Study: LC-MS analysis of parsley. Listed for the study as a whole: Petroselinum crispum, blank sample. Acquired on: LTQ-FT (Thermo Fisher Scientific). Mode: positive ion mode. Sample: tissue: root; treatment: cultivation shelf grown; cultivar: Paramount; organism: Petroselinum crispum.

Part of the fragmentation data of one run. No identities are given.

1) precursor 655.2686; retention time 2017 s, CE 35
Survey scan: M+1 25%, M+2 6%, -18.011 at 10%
very strong (over 60%):
205.0505
strong (25 to 60%):
188.0503
medium (5 to 25%):
379.2172,397.1090,415.0605
weak (up to 5%):
189.1118,206.1787,231.1475,277.0984,414.3552,637.3075,638.4523

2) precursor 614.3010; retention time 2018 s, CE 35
very strong (over 60%):
596.4454
strong (25 to 60%):
578.1743,595.3306
medium (5 to 25%):
277.2143,347.8051,390.1512,406.1376,407.4827,438.0283,452.2388,456.4836,463.0422,467.1443,481.5680,490.3048,513.0497,525.6821,533.9671,548.4157,552.9083,585.8477,605.4276

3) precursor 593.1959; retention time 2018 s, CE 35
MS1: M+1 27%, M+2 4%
very strong (over 60%):
205.0882
strong (25 to 60%):
188.0275
weak (up to 5%):
206.0639

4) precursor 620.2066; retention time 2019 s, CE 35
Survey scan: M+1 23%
very strong (over 60%):
254.1375
medium (5 to 25%):
205.0655,236.1737,415.7548
weak (up to 5%):
188.0763,602.3504

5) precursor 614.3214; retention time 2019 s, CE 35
very strong (over 60%):
578.4610,596.4644
strong (25 to 60%):
205.0416,394.0934,402.9137,426.1970,438.0628,439.5138,455.9673,467.3793,485.4067,496.3281,548.9783,567.8418,595.6122
medium (5 to 25%):
342.3075,409.3774,437.2786,451.2049,458.0198,512.7700,577.4027

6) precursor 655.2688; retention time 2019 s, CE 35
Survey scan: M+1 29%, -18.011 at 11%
very strong (over 60%):
205.0476
strong (25 to 60%):
188.0846
medium (5 to 25%):
206.0985,397.2609,414.9933
weak (up to 5%):
189.1266,231.1120,249.0170,276.8285,379.1466,398.1429

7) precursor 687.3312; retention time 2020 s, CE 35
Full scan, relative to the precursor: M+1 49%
very strong (over 60%):
205.1161,669.4540
strong (25 to 60%):
295.0694,332.9532,483.1631,649.5499,668.7061,677.6974
medium (5 to 25%):
206.1465,283.1962,349.8769,432.1771,466.5469,468.5609,507.3137,524.9186,525.5841,584.6804,613.5090,642.4583,650.2374,664.0733

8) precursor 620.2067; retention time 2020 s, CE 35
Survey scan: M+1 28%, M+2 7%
very strong (over 60%):
254.0452
medium (5 to 25%):
205.1078,236.1339
weak (up to 5%):
188.0938

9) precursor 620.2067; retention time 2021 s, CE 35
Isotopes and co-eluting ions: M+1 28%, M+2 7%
very strong (over 60%):
254.0259
medium (5 to 25%):
236.1189,415.7646
weak (up to 5%):
187.9939,205.0742,255.1206,415.1387

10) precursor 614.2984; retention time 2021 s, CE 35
very strong (over 60%):
578.3868,596.0852
strong (25 to 60%):
482.2346,560.2621,602.3928
medium (5 to 25%):
187.9686,204.9957,300.1627,301.9460,345.3752,366.0056,392.2894,456.3889,464.3682,483.2551,484.3512,485.3948,511.7367,524.0946,549.9561,565.8261,570.3191

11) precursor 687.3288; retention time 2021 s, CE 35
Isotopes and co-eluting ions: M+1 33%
very strong (over 60%):
204.9901,525.3325,669.3447
strong (25 to 60%):
295.0256,303.1093,483.2474,641.5911
medium (5 to 25%):
206.1360,234.0402,302.3230,351.1569,363.3691,447.0719,465.5046,482.4288,538.3600,545.1789,558.4821,565.3769,638.1025,668.2849,678.2036

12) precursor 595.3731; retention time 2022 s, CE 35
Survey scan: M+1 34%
very strong (over 60%):
205.0092,577.1805
strong (25 to 60%):
188.0316,206.1262,457.3347,559.2957
medium (5 to 25%):
189.0753,190.1816,207.0787,271.2116,379.2454,391.1900,409.3019,427.0554,439.0656,475.3110,499.3758,511.3237,523.2700,541.3305,545.6597,578.4647

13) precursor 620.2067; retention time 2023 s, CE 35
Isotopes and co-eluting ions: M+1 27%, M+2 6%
very strong (over 60%):
254.0221
medium (5 to 25%):
236.1282,415.3572
weak (up to 5%):
205.0690,416.0067

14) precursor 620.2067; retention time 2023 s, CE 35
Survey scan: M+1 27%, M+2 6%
very strong (over 60%):
254.0671
medium (5 to 25%):
236.1434
weak (up to 5%):
205.1460

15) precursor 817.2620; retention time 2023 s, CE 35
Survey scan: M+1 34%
very strong (over 60%):
595.1985,612.9137
strong (25 to 60%):
577.3200
medium (5 to 25%):
457.2868,475.1281,559.1870,613.5290,799.3395
weak (up to 5%):
475.7573,499.5179,515.4515,541.1094,556.2814,573.4471,590.5565,678.2903,726.2473,735.1743,773.3840,784.9367,798.2468,805.6597

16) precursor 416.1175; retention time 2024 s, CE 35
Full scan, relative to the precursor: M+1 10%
very strong (over 60%):
254.1313
strong (25 to 60%):
397.3583,398.3500
medium (5 to 25%):
139.1143,167.0722,176.9647,250.2029,253.0684,286.1782,287.1726,325.3125,326.2158,329.1860,338.2429,349.8855,369.2341,370.3965,379.9970,387.6797,388.3333,399.3635,400.6744

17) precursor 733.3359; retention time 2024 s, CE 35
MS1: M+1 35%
very strong (over 60%):
715.4137
strong (25 to 60%):
205.1824,457.0920,458.2233,487.4910,514.3017,556.7589,568.2588,571.2002,701.5654,702.3856,714.5571
medium (5 to 25%):
354.3178,424.2658,430.2542,492.7867,595.3922,627.3107,645.1481,655.4745,660.4933,670.5391

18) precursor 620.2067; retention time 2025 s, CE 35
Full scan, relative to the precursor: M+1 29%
very strong (over 60%):
254.0267
medium (5 to 25%):
236.1197,415.7430
weak (up to 5%):
205.1667

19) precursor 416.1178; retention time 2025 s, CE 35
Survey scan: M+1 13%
very strong (over 60%):
253.9456
strong (25 to 60%):
397.2213,398.3520
medium (5 to 25%):
216.9668,234.9121,344.7263
weak (up to 5%):
176.9015,236.0457,252.2461,269.0569,285.1797,295.2207,299.3060,300.1596,325.2318,327.2333,340.1380,369.3716,370.2621,380.2046,387.1938,393.7762

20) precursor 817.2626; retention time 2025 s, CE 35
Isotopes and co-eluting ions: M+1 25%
very strong (over 60%):
595.2293,613.1611
strong (25 to 60%):
577.3317
medium (5 to 25%):
475.1667,559.1839,798.3547,799.4035
weak (up to 5%):
421.1320,433.3213,492.7413,493.5217,511.0648,523.3105,529.1474,541.1298,573.4817,666.3055,720.9816,735.4500,780.6811,796.1423,808.9388

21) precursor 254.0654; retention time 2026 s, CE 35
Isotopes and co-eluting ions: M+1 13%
very strong (over 60%):
236.0215
strong (25 to 60%):
120.9988
medium (5 to 25%):
138.9999
weak (up to 5%):
88.0014,134.0810,208.0415

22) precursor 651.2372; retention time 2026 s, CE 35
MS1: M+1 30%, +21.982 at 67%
very strong (over 60%):
205.0909
strong (25 to 60%):
188.1264
weak (up to 5%):
206.2005,483.1625,510.5046,632.7458

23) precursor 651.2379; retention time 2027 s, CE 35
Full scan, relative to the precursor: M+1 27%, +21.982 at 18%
very strong (over 60%):
205.1199
strong (25 to 60%):
188.0684
weak (up to 5%):
632.2752,633.2231

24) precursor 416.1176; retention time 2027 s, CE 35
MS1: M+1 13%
very strong (over 60%):
254.0291
medium (5 to 25%):
167.2015,205.2144,379.3251,380.1631,397.1947,398.2995,407.1075
weak (up to 5%):
138.9440,277.2397,286.1710,287.0448,295.2569,319.6893,326.9647,340.2200,369.0357,370.2994,372.3649,385.7950,387.3327,399.4535

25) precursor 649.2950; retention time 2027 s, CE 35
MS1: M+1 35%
very strong (over 60%):
205.1168
strong (25 to 60%):
188.1451
medium (5 to 25%):
510.3423,511.4437,630.4516,631.4222
weak (up to 5%):
206.1933,330.0864,348.2653,517.4016,519.4666,526.6069,584.1558,589.5493,605.1212,612.9521

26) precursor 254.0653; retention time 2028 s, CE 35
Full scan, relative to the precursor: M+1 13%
very strong (over 60%):
236.0169
strong (25 to 60%):
120.9309
medium (5 to 25%):
139.0306
weak (up to 5%):
133.9861,208.0770

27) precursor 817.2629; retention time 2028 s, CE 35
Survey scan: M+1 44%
very strong (over 60%):
577.2233,595.2578,612.9769
strong (25 to 60%):
799.3537
medium (5 to 25%):
457.2549,475.1218,511.1187,559.3373,573.4229,657.5147,666.4109,670.3962,807.2189
weak (up to 5%):
264.9642,330.3409,481.0992,492.6008,579.2576,588.3421,614.1213,684.6137,758.8450

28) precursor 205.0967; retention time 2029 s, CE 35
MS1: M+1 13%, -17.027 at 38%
very strong (over 60%):
188.0481

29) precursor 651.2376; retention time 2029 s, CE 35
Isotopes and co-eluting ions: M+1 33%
very strong (over 60%):
204.9921
strong (25 to 60%):
187.9996

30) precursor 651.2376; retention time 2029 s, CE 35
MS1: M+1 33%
very strong (over 60%):
205.0285
strong (25 to 60%):
188.0241

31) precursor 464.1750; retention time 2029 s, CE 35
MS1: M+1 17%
very strong (over 60%):
320.9784,338.9443
strong (25 to 60%):
162.8762,320.3467
medium (5 to 25%):
144.9567,302.9666,338.2654
weak (up to 5%):
159.0273,253.1478,266.8717,270.8237,285.0318,288.0696,356.1477,446.2599,447.0495

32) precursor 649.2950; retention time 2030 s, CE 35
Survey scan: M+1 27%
very strong (over 60%):
205.0751
strong (25 to 60%):
188.1880
medium (5 to 25%):
612.3234,613.5813,631.0543,640.2277
weak (up to 5%):
206.1998,310.1532,321.3469,329.7509,367.9452,403.3792,444.9079,473.2167,485.5302,486.3277,487.3309,504.4496,510.2105,518.3172,533.7110,637.7587

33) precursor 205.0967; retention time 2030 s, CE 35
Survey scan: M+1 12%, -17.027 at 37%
very strong (over 60%):
188.0314

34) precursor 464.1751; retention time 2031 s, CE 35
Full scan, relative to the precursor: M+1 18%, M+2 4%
very strong (over 60%):
320.9542,338.9293
medium (5 to 25%):
144.9185,162.9656,302.9252,320.3237,338.3065,356.1849,446.5222
weak (up to 5%):
159.0308,270.6992,284.8395,288.0405,428.8158

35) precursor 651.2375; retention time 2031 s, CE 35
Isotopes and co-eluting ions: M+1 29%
very strong (over 60%):
205.0273
strong (25 to 60%):
188.0826
weak (up to 5%):
449.2960

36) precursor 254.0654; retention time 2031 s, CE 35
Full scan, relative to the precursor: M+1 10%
very strong (over 60%):
236.0238
strong (25 to 60%):
120.9535
medium (5 to 25%):
138.9956
weak (up to 5%):
87.9836,133.9766,208.1143

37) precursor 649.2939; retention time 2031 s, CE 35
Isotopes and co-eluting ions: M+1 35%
very strong (over 60%):
205.0978
strong (25 to 60%):
188.0752
medium (5 to 25%):
370.2204,480.0442,566.7214,631.2637
weak (up to 5%):
332.1988,337.6819,349.0042,377.9425,387.3188,461.5506,482.2307,498.3428,500.3253,510.1885,517.2112,529.0264,573.5335,585.0003,613.2611,627.5853

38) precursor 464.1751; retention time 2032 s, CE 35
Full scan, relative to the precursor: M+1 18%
very strong (over 60%):
321.0445,339.0642
strong (25 to 60%):
320.3609
medium (5 to 25%):
144.9823,162.9519,302.8289,338.4081,356.2241
weak (up to 5%):
158.9705,252.9207,270.9689,284.8652,288.1368,428.9807,446.5356

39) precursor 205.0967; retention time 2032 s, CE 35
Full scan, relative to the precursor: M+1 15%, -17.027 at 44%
very strong (over 60%):
188.0289

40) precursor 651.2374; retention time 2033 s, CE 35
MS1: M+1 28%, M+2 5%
very strong (over 60%):
205.0462
strong (25 to 60%):
188.0835

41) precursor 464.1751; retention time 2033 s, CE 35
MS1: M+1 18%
very strong (over 60%):
320.9677,338.8578
strong (25 to 60%):
321.9010
medium (5 to 25%):
144.9427,162.8873,302.9502,320.2935,339.9565,446.9175
weak (up to 5%):
159.0247,163.8874,266.7875,270.8374,356.0944,428.9635,446.0656

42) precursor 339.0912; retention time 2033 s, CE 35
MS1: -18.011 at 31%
very strong (over 60%):
321.1539
strong (25 to 60%):
320.3445
medium (5 to 25%):
144.9861,158.9353,163.0837,177.1415,205.1761,291.1709,293.1971,295.3437,303.1375
weak (up to 5%):
127.0143,251.0958,252.1423,258.1419,261.1636,267.3241,284.9232,292.1907,298.1682,322.3347,329.2628

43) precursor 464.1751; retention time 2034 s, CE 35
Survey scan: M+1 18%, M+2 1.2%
very strong (over 60%):
320.9479,338.8652
medium (5 to 25%):
145.0425,162.9651,302.8626,320.2546
weak (up to 5%):
252.9797,267.0292,270.8864,288.1774,356.1720,428.8188,446.3559,447.0519

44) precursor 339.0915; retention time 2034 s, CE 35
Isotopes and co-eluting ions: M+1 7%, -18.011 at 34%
very strong (over 60%):
320.9101
medium (5 to 25%):
159.0811,163.0482,205.1857,295.2081,303.0926
weak (up to 5%):
144.9789,176.8792,251.1019,261.1682,281.2823,284.7733,293.1722

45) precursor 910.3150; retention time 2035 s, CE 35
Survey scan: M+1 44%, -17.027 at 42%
very strong (over 60%):
495.3816,846.8742,876.3505
strong (25 to 60%):
343.2276,445.6795,504.3785,748.7974,835.8304,865.3942
medium (5 to 25%):
253.2091,313.1003,344.3185,432.0507,499.3834,528.2878,538.2341,572.2720,616.4859,669.8093,671.6136,849.5206,892.3272

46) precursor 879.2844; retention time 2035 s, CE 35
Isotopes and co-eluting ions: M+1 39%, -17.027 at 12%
very strong (over 60%):
862.0287
strong (25 to 60%):
391.3705,531.1835,807.7054,812.4551,820.0822,853.9833
medium (5 to 25%):
300.3148,367.1123,408.1989,526.5543,546.7544,548.8080,559.4300,570.8633,712.9117,750.0037,753.2586,770.9518,825.7247,860.5566,863.5583

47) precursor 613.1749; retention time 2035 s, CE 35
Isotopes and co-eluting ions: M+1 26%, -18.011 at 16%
very strong (over 60%):
577.1526,595.2994
strong (25 to 60%):
594.6056
medium (5 to 25%):
205.2199,360.4015,405.3500,408.3689,441.2856,450.3752,451.3913,465.3726,475.2317,483.2271,514.5619,526.2306,531.8936,554.4659,559.4389,567.1837,569.3870,596.5119
weak (up to 5%):
541.0801

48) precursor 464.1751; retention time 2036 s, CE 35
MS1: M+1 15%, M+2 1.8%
very strong (over 60%):
320.9103,338.9341
medium (5 to 25%):
145.0127,162.8906,302.8459,320.1606,321.9090,338.2991,446.7693
weak (up to 5%):
252.8005,266.9193,271.0423,284.8250,288.2139,339.9711,356.1655,429.0464

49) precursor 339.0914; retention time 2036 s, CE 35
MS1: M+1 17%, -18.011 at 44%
very strong (over 60%):
321.0604
strong (25 to 60%):
162.9901,320.2909
medium (5 to 25%):
158.9821,205.1802,251.1285,303.1211
weak (up to 5%):
160.9969,176.7966,252.1225,260.9999,275.2045,277.1739,285.0851,291.3515,293.1561,295.3390,298.2703,310.9600,322.2420,327.0840,330.0753

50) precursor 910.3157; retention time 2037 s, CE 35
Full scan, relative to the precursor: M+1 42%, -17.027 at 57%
very strong (over 60%):
543.3104,686.8317,688.5096
strong (25 to 60%):
346.4284,524.8101,747.4045,892.3647,896.5834,901.7520
medium (5 to 25%):
429.1242,554.5161,582.3315,625.1568,748.1237,778.0916,779.3409,780.3909,781.6308,802.4300,822.1946,873.5558,897.4267

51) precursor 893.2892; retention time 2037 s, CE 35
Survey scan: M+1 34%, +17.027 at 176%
very strong (over 60%):
396.2143,583.2482,717.1223,727.0648,743.4705,745.1863
strong (25 to 60%):
378.6811,388.3615,392.4297,423.3007,426.0367,504.3089,547.5348,584.6508,592.8420,630.4687,761.2860,871.2285,875.3740
medium (5 to 25%):
462.2761,716.0220,848.5998

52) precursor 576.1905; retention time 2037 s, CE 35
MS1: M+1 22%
very strong (over 60%):
321.0102,468.0405
strong (25 to 60%):
338.9002,558.3654
medium (5 to 25%):
217.1770,291.9810,302.8679,306.0689,328.7219,338.2458,399.2549,400.2023,407.2115,413.1406,429.1192,446.3719,447.0836,467.3167,527.1638,532.2192,557.2103,566.7945

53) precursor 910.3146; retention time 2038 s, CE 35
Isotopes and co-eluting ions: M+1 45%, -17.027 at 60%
very strong (over 60%):
891.3067
strong (25 to 60%):
892.7017
medium (5 to 25%):
316.2448,344.2699,354.2766,379.0283,431.1722,433.2311,442.1372,457.0998,494.3955,555.6279,592.2945,703.0774,760.7233,762.6400,763.3342,777.4926,780.5737,787.4315,806.2737,864.1941

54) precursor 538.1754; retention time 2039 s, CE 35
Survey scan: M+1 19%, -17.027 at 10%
very strong (over 60%):
345.1077,353.0861
strong (25 to 60%):
207.1285,231.0594,237.0785,249.1158,260.9933,285.0199,327.1865,406.1903
medium (5 to 25%):
189.0538,219.0884,243.1261,303.0048,363.1819,381.1899,388.9133,413.1012,431.0531,449.0897,467.2156,484.9744

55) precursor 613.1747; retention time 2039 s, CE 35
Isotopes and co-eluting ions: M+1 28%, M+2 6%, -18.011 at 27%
very strong (over 60%):
595.3453
strong (25 to 60%):
577.2904
medium (5 to 25%):
457.2167,475.1311,559.2144,568.3713,594.6506,597.8392
weak (up to 5%):
429.3568,432.0939,449.3788,450.3839,458.4193,479.4626,499.3641,511.0255,531.5324,541.1083,550.2286,576.2247,583.4117,601.6478

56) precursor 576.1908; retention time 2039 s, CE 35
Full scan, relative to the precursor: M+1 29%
very strong (over 60%):
320.8862,339.1284,468.0485
medium (5 to 25%):
292.0544,306.2225,308.3496,320.1348,322.2198,399.3802,400.0487,405.1860,442.2188,445.7931,446.7085,457.4317,460.8204,467.4033,532.1725,540.3488,557.2644,558.2278,559.4944

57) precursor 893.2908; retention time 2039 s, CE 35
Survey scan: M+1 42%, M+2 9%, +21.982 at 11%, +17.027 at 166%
very strong (over 60%):
373.3463,703.4536,874.4419,875.5036
strong (25 to 60%):
422.3549,447.1418,471.2172,592.2278,741.2904,759.8406
medium (5 to 25%):
641.4730,658.3950,659.6526,692.9770,731.2937,762.3300,777.0775,802.2495,862.6404
weak (up to 5%):
728.5899

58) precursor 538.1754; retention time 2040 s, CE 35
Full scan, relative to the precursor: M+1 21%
very strong (over 60%):
345.1340,353.1637
strong (25 to 60%):
207.1531,231.0611,249.0429,260.9936,284.9745,327.0308,362.9957,388.8187,485.1029
medium (5 to 25%):
189.0731,219.1006,237.0773,243.0687,303.0982,359.1296,380.8981,406.2262,413.0912,449.1813,467.2127

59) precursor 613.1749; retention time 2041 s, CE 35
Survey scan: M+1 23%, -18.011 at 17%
very strong (over 60%):
595.2479
strong (25 to 60%):
577.1437
medium (5 to 25%):
475.4551,546.2785,559.2097,594.5350
weak (up to 5%):
205.0731,245.0747,273.2555,346.2049,389.9579,405.7236,438.1921,442.9568,447.7010,450.2721,453.2205,493.0984,510.2968,532.2656,547.4188,603.4047

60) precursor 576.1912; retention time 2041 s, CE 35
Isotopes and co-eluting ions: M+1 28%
very strong (over 60%):
339.0059,468.0726
strong (25 to 60%):
320.9529
medium (5 to 25%):
291.8379,301.3740,307.7358,338.3572,400.1245,445.9865,447.0167,467.3168,553.4916,557.3199,558.3083,561.3439
weak (up to 5%):
238.3029,251.1745,414.2664,425.3898,528.4480,531.7148,566.7580
